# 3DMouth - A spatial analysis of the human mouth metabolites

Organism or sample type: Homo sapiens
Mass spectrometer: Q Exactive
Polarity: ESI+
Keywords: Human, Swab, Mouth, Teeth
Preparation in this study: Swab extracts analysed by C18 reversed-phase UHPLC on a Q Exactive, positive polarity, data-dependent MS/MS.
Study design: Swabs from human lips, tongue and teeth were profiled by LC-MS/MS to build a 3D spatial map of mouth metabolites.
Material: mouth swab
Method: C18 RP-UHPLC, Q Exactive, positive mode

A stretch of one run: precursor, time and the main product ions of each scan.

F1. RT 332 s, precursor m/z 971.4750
83.050 (6), 111.044 (15), 127.075 (5), 129.055 (5), 155.070 (100), 156.074 (10), 173.081 (28), 217.107 (33), 261.133 (9), 389.180 (6), 433.207 (15), 649.305 (6)

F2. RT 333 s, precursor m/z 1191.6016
83.050 (6), 111.044 (15), 123.081 (25), 127.075 (4), 129.055 (5), 149.071 (12), 155.070 (100), 156.074 (7), 173.081 (22), 217.107 (25), 271.144 (12), 327.206 (6), 389.180 (5), 433.207 (6), 865.406 (16), 866.409 (7)

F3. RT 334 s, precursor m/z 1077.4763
83.050 (6), 107.071 (4), 111.044 (22), 127.075 (4), 129.055 (5), 149.071 (29), 155.070 (100), 156.074 (8), 173.081 (24), 175.050 (4), 175.087 (7), 193.097 (25), 213.102 (6), 217.107 (28), 219.076 (34), 231.113 (7), 241.097 (8), 259.108 (28), 260.111 (4), 261.133 (5), 303.134 (8), 347.160 (4), 365.170 (17), 433.207 (7)

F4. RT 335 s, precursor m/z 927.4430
83.050 (7), 111.044 (17), 129.055 (6), 155.070 (100), 156.074 (10), 173.081 (29), 217.107 (32), 261.133 (7), 389.180 (8), 433.207 (13)

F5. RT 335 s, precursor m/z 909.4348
83.050 (7), 111.044 (18), 127.076 (5), 129.055 (5), 155.070 (100), 156.074 (9), 173.081 (25), 217.107 (21), 261.133 (6), 389.181 (5), 433.207 (6)

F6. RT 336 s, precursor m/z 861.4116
111.045 (4), 149.071 (3), 155.070 (13), 173.081 (4), 193.097 (2), 217.107 (4), 219.076 (2), 259.107 (2), 270.315 (39), 271.319 (6), 433.204 (2), 861.408 (100)

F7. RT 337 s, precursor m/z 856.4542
83.050 (5), 85.065 (4), 111.044 (15), 129.055 (5), 129.091 (63), 130.094 (4), 155.070 (100), 156.074 (9), 173.081 (25), 217.107 (40), 218.110 (5), 261.133 (9), 345.191 (10), 389.180 (6), 433.207 (28), 434.210 (8), 649.306 (9)

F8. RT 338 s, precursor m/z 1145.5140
83.050 (7), 111.044 (19), 127.075 (5), 129.055 (5), 155.070 (100), 156.074 (8), 173.081 (25), 217.107 (29), 219.076 (35), 261.133 (6), 389.180 (5), 433.207 (11), 649.306 (4)

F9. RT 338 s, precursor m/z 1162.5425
83.050 (7), 111.044 (18), 127.075 (4), 129.055 (5), 155.070 (100), 156.074 (8), 173.081 (26), 217.107 (30), 219.076 (36), 220.080 (4), 261.133 (7), 389.181 (5), 433.207 (13), 649.306 (5)

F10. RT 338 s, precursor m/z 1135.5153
103.077 (1), 111.045 (1), 155.070 (5), 156.073 (1), 173.083 (1), 187.099 (1), 217.110 (1), 270.315 (12), 271.319 (3), 399.171 (1), 473.208 (1), 543.251 (1), 615.259 (2), 685.318 (1), 689.315 (1), 759.358 (1), 831.374 (1), 1135.514 (100)

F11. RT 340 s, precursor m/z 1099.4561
111.044 (10), 149.073 (2), 155.070 (50), 173.081 (16), 193.099 (3), 217.107 (15), 219.077 (11), 261.138 (6), 389.186 (5), 433.217 (7), 933.395 (3), 1099.458 (100)

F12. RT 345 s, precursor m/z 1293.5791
83.050 (6), 111.044 (22), 127.076 (5), 129.055 (6), 149.071 (28), 155.070 (100), 156.074 (7), 173.081 (27), 175.050 (7), 175.087 (8), 193.097 (23), 213.102 (9), 217.107 (30), 219.076 (31), 231.113 (6), 241.097 (7), 259.108 (29), 261.133 (6), 303.133 (6), 323.114 (6), 365.171 (14), 389.181 (4), 433.206 (10)

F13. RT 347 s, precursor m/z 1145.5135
83.050 (7), 111.044 (19), 127.075 (4), 155.070 (100), 156.074 (8), 173.081 (26), 217.107 (30), 219.076 (38), 220.079 (4), 261.133 (7), 281.113 (5), 325.139 (5), 389.180 (5), 433.206 (11), 435.175 (4), 649.306 (4)

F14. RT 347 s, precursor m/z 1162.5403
83.050 (6), 111.044 (19), 127.075 (4), 129.055 (4), 155.070 (100), 156.073 (8), 173.081 (27), 217.107 (33), 219.076 (40), 220.079 (5), 261.133 (8), 281.113 (6), 325.139 (5), 389.180 (5), 433.207 (14), 435.175 (5), 649.306 (6)

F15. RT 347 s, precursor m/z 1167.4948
103.077 (1), 111.046 (2), 149.072 (1), 155.072 (8), 156.076 (2), 157.077 (1), 173.083 (2), 217.110 (2), 219.080 (2), 220.082 (1), 473.201 (1), 592.742 (1), 594.238 (1), 594.739 (1), 621.265 (1), 689.305 (1), 1056.871 (1), 1123.531 (1), 1124.525 (1), 1167.493 (100)

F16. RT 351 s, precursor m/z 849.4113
83.050 (9), 89.060 (6), 101.060 (5), 111.044 (24), 127.076 (4), 129.055 (10), 155.070 (100), 156.074 (8), 173.081 (41), 217.107 (33), 259.108 (4), 261.133 (5), 389.180 (11), 433.207 (9), 849.412 (5)

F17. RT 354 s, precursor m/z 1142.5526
83.050 (7), 111.044 (16), 129.055 (5), 155.070 (100), 156.074 (8), 173.081 (23), 217.107 (19), 433.207 (4)

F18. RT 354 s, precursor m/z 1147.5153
83.050 (11), 111.044 (22), 127.076 (7), 129.055 (7), 155.070 (100), 156.073 (23), 173.081 (26), 217.107 (26), 218.112 (8), 219.076 (21), 433.210 (9), 434.213 (9), 1147.515 (96)

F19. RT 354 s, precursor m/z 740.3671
83.050 (8), 83.086 (13), 89.060 (5), 103.076 (9), 111.044 (25), 127.076 (4), 129.055 (8), 149.071 (10), 155.070 (100), 156.074 (9), 173.081 (35), 193.097 (6), 199.097 (4), 208.102 (9), 217.107 (40), 218.110 (4), 219.076 (8), 259.107 (7), 261.133 (9), 365.178 (4), 389.180 (6), 433.207 (15), 434.209 (4)

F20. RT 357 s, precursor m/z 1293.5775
83.050 (7), 111.044 (21), 127.075 (4), 129.055 (6), 149.071 (26), 155.070 (100), 156.074 (8), 173.081 (26), 175.050 (5), 175.087 (7), 193.097 (22), 213.102 (7), 217.107 (29), 219.076 (30), 231.113 (8), 241.097 (7), 259.108 (31), 261.133 (6), 303.134 (8), 323.113 (5), 365.170 (15), 433.207 (8)

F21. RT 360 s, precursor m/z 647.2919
83.050 (7), 103.076 (10), 111.044 (17), 127.075 (5), 129.055 (6), 155.070 (100), 156.074 (11), 173.081 (25), 217.107 (30), 218.110 (4), 389.180 (5)

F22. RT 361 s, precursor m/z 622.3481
89.060 (8), 103.076 (100), 104.079 (5), 111.044 (9), 133.086 (4), 147.047 (6), 147.101 (27), 155.070 (35), 169.035 (7), 173.081 (12), 183.050 (9), 195.050 (27), 196.051 (5), 217.107 (13), 221.066 (9), 225.043 (9), 237.079 (7)

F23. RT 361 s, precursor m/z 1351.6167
81.043 (5), 111.045 (11), 155.072 (34), 184.023 (5), 217.109 (5), 270.320 (32), 511.105 (5), 731.139 (5), 833.827 (5), 834.260 (5), 1351.612 (100)

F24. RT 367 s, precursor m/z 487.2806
123.081 (100), 124.084 (9), 175.050 (11), 193.061 (56), 194.064 (5), 297.123 (15), 315.134 (30), 316.137 (6), 371.196 (4), 411.228 (34), 412.231 (11)

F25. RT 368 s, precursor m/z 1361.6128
83.050 (7), 111.044 (18), 127.075 (5), 129.055 (5), 155.070 (100), 156.074 (6), 173.081 (24), 217.107 (27), 219.076 (34), 261.133 (6), 325.139 (5), 389.180 (5), 433.206 (9)

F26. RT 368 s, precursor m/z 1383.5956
83.050 (3), 111.045 (8), 112.048 (2), 155.070 (47), 156.075 (7), 157.075 (3), 173.082 (10), 174.085 (2), 217.109 (7), 219.078 (7), 219.114 (2), 220.080 (2), 701.295 (2), 1383.594 (100)

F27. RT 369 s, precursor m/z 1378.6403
83.050 (7), 111.044 (17), 127.075 (5), 129.055 (5), 155.070 (100), 156.074 (7), 173.081 (25), 217.107 (29), 219.076 (33), 261.133 (6), 281.113 (4), 325.139 (5), 389.180 (5), 433.207 (9), 435.175 (4)

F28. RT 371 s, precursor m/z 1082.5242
83.050 (7), 111.044 (18), 127.076 (5), 129.055 (6), 155.070 (100), 156.074 (12), 173.081 (25), 217.107 (21), 389.181 (5), 433.207 (5)

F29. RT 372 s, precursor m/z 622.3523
83.050 (5), 85.065 (5), 89.060 (12), 103.076 (34), 111.044 (12), 127.076 (5), 129.091 (77), 130.094 (6), 133.086 (9), 147.101 (9), 155.070 (100), 156.074 (8), 173.081 (11), 217.107 (17), 219.076 (4), 253.164 (21), 345.191 (6), 397.212 (13), 398.215 (5), 433.206 (5), 561.291 (35), 562.294 (13)

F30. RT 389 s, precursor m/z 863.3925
83.050 (7), 103.076 (5), 111.044 (18), 127.075 (4), 129.055 (6), 149.071 (6), 155.070 (100), 156.074 (12), 173.081 (24), 217.107 (24), 219.076 (4), 389.180 (5), 433.206 (6)
